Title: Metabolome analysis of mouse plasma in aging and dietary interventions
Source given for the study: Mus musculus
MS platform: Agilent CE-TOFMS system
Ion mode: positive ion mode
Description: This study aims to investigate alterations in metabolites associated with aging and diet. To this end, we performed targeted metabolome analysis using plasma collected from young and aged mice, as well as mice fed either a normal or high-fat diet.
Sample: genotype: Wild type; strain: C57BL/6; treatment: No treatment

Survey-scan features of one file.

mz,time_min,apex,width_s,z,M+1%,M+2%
66.437,2.46,5.8e3,5,-,-,-
65.874,2.48,1.1e4,5,-,-,-
162.995,2.48,3.1e3,4,-,-,-
65.893,2.49,1.0e4,5,-,-,-
66.024,2.49,9.0e3,14,-,-,-
66.484,2.49,5.1e3,5,-,-,-
66.160,2.51,1.3e4,15,-,-,-
55.037,2.51,1.1e4,16,-,-,-
66.370,2.52,6.5e3,4,-,-,-
311.254,2.59,5.2e3,246,-,-,-
83.149,2.59,2.8e3,7,-,-,-
385.291,2.59,2.7e3,23,-,-,-
122.059,2.60,3.5e3,371,-,-,-
153.035,2.62,6.3e3,3,-,-,-
68.022,2.62,4.2e3,8,-,-,-
107.072,2.62,3.3e3,11,-,-,-
66.775,2.65,3.9e3,4,-,-,-
164.984,2.66,2.8e3,5,-,-,-
66.907,2.67,3.5e3,5,-,-,-
162.990,2.68,4.2e3,15,-,-,-
297.239,2.68,3.0e3,49,-,-,-
135.028,2.68,2.8e3,45,-,-,-
66.662,2.69,4.2e3,5,-,-,-
151.088,2.72,3.8e3,5,-,-,-
67.180,2.76,3.4e3,5,-,-,-
64.980,2.76,2.6e3,6,-,-,-
107.072,2.78,3.4e3,5,-,-,-
67.026,2.78,3.2e3,7,-,-,-
68.019,2.79,3.9e3,18,-,-,-
66.160,2.80,1.3e4,13,-,-,-
66.503,2.80,5.2e3,7,-,-,-
93.053,2.82,3.8e3,18,-,-,-
66.348,2.84,6.6e3,4,-,-,-
425.213,2.85,6.8e3,7,-,-,-
67.176,2.89,3.5e3,8,-,-,-
67.295,2.89,2.7e3,4,-,-,-
66.324,2.90,6.7e3,7,-,-,-
153.031,2.90,6.6e3,53,-,-,-
66.597,2.94,4.8e3,7,-,-,-
107.069,2.94,3.7e3,9,-,-,-
67.026,2.94,3.1e3,8,-,-,-
66.941,2.96,3.5e3,6,-,-,-
66.978,2.98,3.4e3,8,-,-,-
66.029,2.99,8.5e3,4,-,-,-
83.149,3.00,2.8e3,11,-,-,-
135.024,3.00,2.6e3,5,-,-,-
107.073,3.02,3.8e3,15,-,-,-
67.257,3.02,2.7e3,5,-,-,-
64.016,3.04,3.1e3,10,-,-,-
425.220,3.05,7.1e3,5,-,-,-
165.063,3.05,5.2e3,34,-,-,-
66.634,3.05,4.4e3,7,-,-,-
93.050,3.05,4.0e3,19,-,-,-
66.230,3.06,8.3e3,9,-,-,-
116.996,3.06,4.7e3,14,-,-,-
164.984,3.07,2.8e3,9,-,-,-
162.990,3.08,4.2e3,27,-,-,-
457.353,3.09,3.0e3,73,-,-,-
66.160,3.10,1.3e4,7,-,-,-
164.985,3.15,2.7e3,13,-,-,-
67.162,3.19,3.7e3,6,-,-,-
64.019,3.20,3.8e3,28,-,-,-
116.996,3.21,4.4e3,10,-,-,-
64.985,3.22,2.7e3,4,-,-,-
425.213,3.25,7.1e3,23,-,-,-
66.955,3.25,3.4e3,5,-,-,-
93.050,3.26,3.9e3,31,-,-,-
67.299,3.26,2.6e3,7,-,-,-
66.029,3.27,9.3e3,13,-,-,-
107.069,3.28,4.2e3,24,-,-,-
135.028,3.28,2.9e3,25,-,-,-
66.182,3.31,1.3e4,10,-,-,-
425.220,3.31,6.7e3,8,-,-,-
68.018,3.31,3.7e3,5,-,-,-
66.964,3.31,3.3e3,5,-,-,-
135.023,3.34,2.8e3,7,-,-,-
66.230,3.35,8.6e3,9,-,-,-
116.986,3.35,4.3e3,5,-,-,-
55.037,3.38,1.1e4,15,-,-,-
66.616,3.38,4.5e3,5,-,-,-
66.804,3.38,3.8e3,5,-,-,-
107.073,3.38,3.7e3,10,-,-,-
66.253,3.39,8.0e3,9,-,-,-
297.245,3.41,2.9e3,8,-,-,-
183.211,3.41,2.6e3,146,-,-,-
65.991,3.44,9.0e3,6,-,-,-
66.371,3.46,6.0e3,4,-,-,-
64.989,3.46,2.9e3,5,-,-,-
66.019,3.47,8.7e3,5,-,-,-
68.997,3.49,6.1e3,166,-,-,-
165.063,3.49,5.3e3,45,-,-,-
162.991,3.50,4.3e3,19,-,-,-
151.095,3.50,4.3e3,44,-,-,-
64.016,3.50,3.5e3,20,-,-,-
297.239,3.51,2.9e3,11,-,-,-
165.003,3.55,3.3e3,6,-,-,-
65.920,3.56,1.0e4,6,-,-,-
425.213,3.57,6.2e3,5,1,28,-
66.418,3.57,6.0e3,5,-,-,-
377.322,3.59,3.1e3,6,-,-,-
